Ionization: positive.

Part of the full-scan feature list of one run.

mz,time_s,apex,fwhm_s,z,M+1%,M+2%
539.527,938,7.1e1,12,-,-,-
408.360,938,6.5e1,21,-,-,-
429.318,938,5.8e1,9,-,-,-
744.581,938,3.7e1,7,-,-,-
365.292,938,3.7e1,7,-,-,-
472.369,938,3.7e1,4,-,-,-
282.277,938,3.5e1,16,-,-,-
584.616,938,3.1e1,9,-,-,-
511.386,938,2.9e1,3,-,-,-
535.500,939,9.7e1,28,-,-,-
526.537,939,9.1e1,15,-,-,-
556.447,939,8.5e1,4,-,-,-
648.650,939,6.4e1,11,-,-,-
449.378,939,5.7e1,9,-,-,-
644.612,939,4.8e1,4,-,-,-
688.668,939,4.1e1,11,-,-,-
442.432,939,4.1e1,5,-,-,-
341.279,939,4.0e1,8,-,-,-
354.293,939,3.7e1,8,-,-,-
367.319,939,3.4e1,7,-,-,-
406.340,939,2.9e1,3,-,-,-
523.501,939,1.1e2,13,-,-,-
581.588,939,5.0e1,7,-,-,-
174.965,939,3.2e1,4,-,-,-
540.552,940,9.1e1,3,-,-,-
568.581,940,7.2e1,6,-,-,-
531.470,940,6.3e1,5,-,-,-
462.406,940,5.0e1,8,-,-,-
703.546,940,4.9e1,8,-,-,-
594.597,940,1.1e2,6,-,-,-
551.537,940,8.9e1,6,-,-,-
632.600,940,8.7e1,11,-,-,-
618.589,940,8.7e1,8,1,55,-
530.461,940,7.8e1,14,-,-,-
573.511,940,7.5e1,3,-,-,-
616.579,940,7.2e1,9,-,-,-
513.417,940,7.0e1,4,-,-,-
489.417,940,6.5e1,7,-,-,-
488.403,940,5.9e1,4,-,-,-
437.372,940,5.9e1,5,-,-,-
621.611,940,5.2e1,4,-,-,-
676.673,940,5.1e1,8,-,-,-
641.583,940,4.4e1,4,-,-,-
513.525,940,4.1e1,6,-,-,-
539.421,940,3.6e1,6,-,-,-
322.293,940,3.2e1,9,-,-,-
602.564,941,1.0e2,7,-,-,-
537.517,941,1.0e2,19,-,-,-
542.433,941,9.4e1,6,-,-,-
366.325,941,8.0e1,7,-,-,-
630.593,941,6.5e1,3,-,-,-
435.367,941,5.7e1,6,-,-,-
666.687,941,4.4e1,5,-,-,-
645.612,941,4.3e1,15,-,-,-
476.419,941,6.0e1,7,-,-,-
467.440,941,4.8e1,7,-,-,-
672.533,941,4.7e1,4,-,-,-
448.382,941,4.7e1,4,-,-,-
406.328,941,3.3e1,4,-,-,-
596.618,942,7.1e1,12,-,-,-
479.438,942,6.9e1,3,-,-,-
384.351,942,5.7e1,9,-,-,-
533.363,942,5.0e1,4,-,-,-
610.531,942,4.4e1,6,-,-,-
460.375,942,4.2e1,8,-,-,-
678.272,942,4.0e1,4,-,-,-
554.562,942,9.6e1,8,-,-,-
530.472,942,7.9e1,5,-,-,-
443.345,942,7.3e1,3,-,-,-
397.342,942,5.2e1,9,-,-,-
500.521,942,4.8e1,12,-,-,-
619.430,942,4.8e1,6,-,-,-
704.546,942,3.3e1,4,-,-,-
452.411,943,9.4e1,10,-,-,-
571.479,943,8.7e1,25,-,-,-
527.436,943,8.0e1,12,-,-,-
670.600,943,6.9e1,10,-,-,-
142.989,943,6.2e1,6,-,-,-
555.451,943,5.7e1,7,-,-,-
291.256,943,4.9e1,6,-,-,-
409.357,943,4.8e1,14,-,-,-
499.502,943,3.4e1,3,-,-,-
302.902,943,3.2e1,12,-,-,-
471.472,943,3.1e1,2,-,-,-
679.454,943,3.0e1,5,-,-,-
540.542,943,1.1e2,2,-,-,-
480.451,943,9.3e1,6,-,-,-
453.409,943,6.5e1,8,-,-,-
435.374,943,6.2e1,3,-,-,-
635.637,943,5.7e1,6,-,-,-
619.600,943,5.3e1,6,-,-,-
425.380,943,5.0e1,5,-,-,-
630.481,943,4.3e1,4,-,-,-
569.594,943,3.6e1,5,-,-,-
542.558,943,3.5e1,8,-,-,-
458.359,943,3.4e1,3,-,-,-
678.694,943,3.3e1,5,-,-,-
411.361,944,6.1e1,17,-,-,-
688.503,944,2.8e1,7,-,-,-
423.354,944,8.9e1,5,-,-,-
465.400,944,8.5e1,4,-,-,-
577.553,944,7.8e1,8,-,-,-
568.472,944,7.0e1,4,-,-,-
664.661,944,6.5e1,16,-,-,-
515.432,944,6.4e1,6,-,-,-
439.385,944,5.6e1,6,-,-,-
747.582,944,4.5e1,5,-,-,-
790.612,944,4.4e1,3,-,-,-
368.313,944,3.9e1,4,-,-,-
696.633,944,3.3e1,2,-,-,-
525.405,944,3.2e1,7,-,-,-
365.288,944,2.9e1,4,-,-,-
532.483,945,1.1e2,11,-,-,-
601.554,945,4.9e1,4,-,-,-
674.484,945,3.4e1,4,-,-,-
713.631,945,2.9e1,6,-,-,-
335.280,945,9.9e1,46,-,-,-
542.443,945,9.8e1,6,-,-,-
632.613,945,9.6e1,12,-,-,-
519.468,945,7.9e1,30,-,-,-
650.661,945,7.3e1,13,-,-,-
497.482,945,7.1e1,5,-,-,-
653.675,945,3.7e1,4,-,-,-
420.348,945,3.3e1,5,-,-,-
744.567,945,2.9e1,4,-,-,-
572.448,946,9.2e1,3,-,-,-
636.640,946,8.8e1,12,-,-,-
644.612,946,6.4e1,5,-,-,-
640.564,946,4.7e1,5,-,-,-
623.638,946,4.5e1,5,-,-,-
661.641,946,4.3e1,9,-,-,-
751.534,946,3.8e1,4,-,-,-
412.379,946,3.5e1,5,-,-,-
622.624,946,8.3e1,4,-,-,-
507.465,946,7.8e1,13,-,-,-
603.561,946,6.5e1,5,-,-,-
379.312,946,6.5e1,4,-,-,-
476.421,946,5.9e1,6,-,-,-
527.543,946,3.9e1,11,-,-,-
639.575,946,3.7e1,3,-,-,-
663.672,946,3.2e1,4,-,-,-
165.991,946,3.1e1,8,-,-,-
504.446,947,8.1e1,23,-,-,-
630.593,947,7.8e1,6,-,-,-
493.454,947,7.6e1,4,-,-,-
624.634,947,7.6e1,7,-,-,-
443.339,947,7.0e1,8,-,-,-
485.493,947,3.9e1,8,-,-,-
102.090,947,3.8e1,7,-,-,-
556.580,947,3.6e1,3,-,-,-
514.536,947,3.6e1,4,-,-,-
668.613,947,3.5e1,8,-,-,-
677.667,947,3.5e1,7,-,-,-
358.264,947,2.9e1,8,-,-,-
530.457,947,9.2e1,6,-,-,-
357.265,947,8.4e1,7,-,-,-
141.958,947,7.5e1,9,-,-,-
593.586,947,7.0e1,8,-,-,-
591.563,947,6.5e1,17,-,-,-
684.599,947,5.6e1,5,-,-,-
569.483,947,5.3e1,3,-,-,-
698.636,947,5.1e1,6,-,-,-
672.524,947,4.3e1,5,-,-,-
617.471,947,4.2e1,6,-,-,-
438.388,948,1.1e2,14,-,-,-
634.623,948,1.1e2,24,-,-,-
584.502,948,1.0e2,15,-,-,-
618.600,948,1.0e2,5,-,-,-
646.623,948,8.5e1,25,-,-,-
561.515,948,8.5e1,20,-,-,-
543.443,948,8.3e1,4,-,-,-
593.565,948,7.4e1,4,-,-,-
490.435,948,7.1e1,16,-,-,-
600.552,948,7.0e1,4,-,-,-
394.347,948,6.5e1,27,-,-,-
488.408,948,5.9e1,3,-,-,-
790.589,948,4.7e1,4,-,-,-
744.595,948,4.6e1,4,-,-,-
533.367,948,4.6e1,6,-,-,-
405.337,948,3.8e1,4,-,-,-
494.816,948,3.5e1,17,-,-,-
702.543,948,9.6e1,18,1,53,-
492.456,948,9.4e1,6,-,-,-
577.544,948,8.5e1,6,-,-,-
527.432,948,8.1e1,6,-,-,-
481.443,948,7.7e1,20,-,-,-
479.434,948,7.0e1,7,-,-,-
499.411,948,6.4e1,5,-,-,-
637.648,948,3.7e1,3,-,-,-
382.332,948,3.4e1,6,-,-,-
927.241,948,2.8e1,9,-,-,-
618.589,949,1.1e2,7,-,-,-
424.368,949,1.1e2,44,-,-,-
563.529,949,1.1e2,10,-,-,-
588.551,949,1.1e2,27,-,-,-
526.532,949,1.1e2,11,-,-,-
571.476,949,1.0e2,8,-,-,-
648.641,949,9.0e1,25,-,-,-
656.566,949,8.5e1,8,-,-,-
746.570,949,8.4e1,18,-,-,-
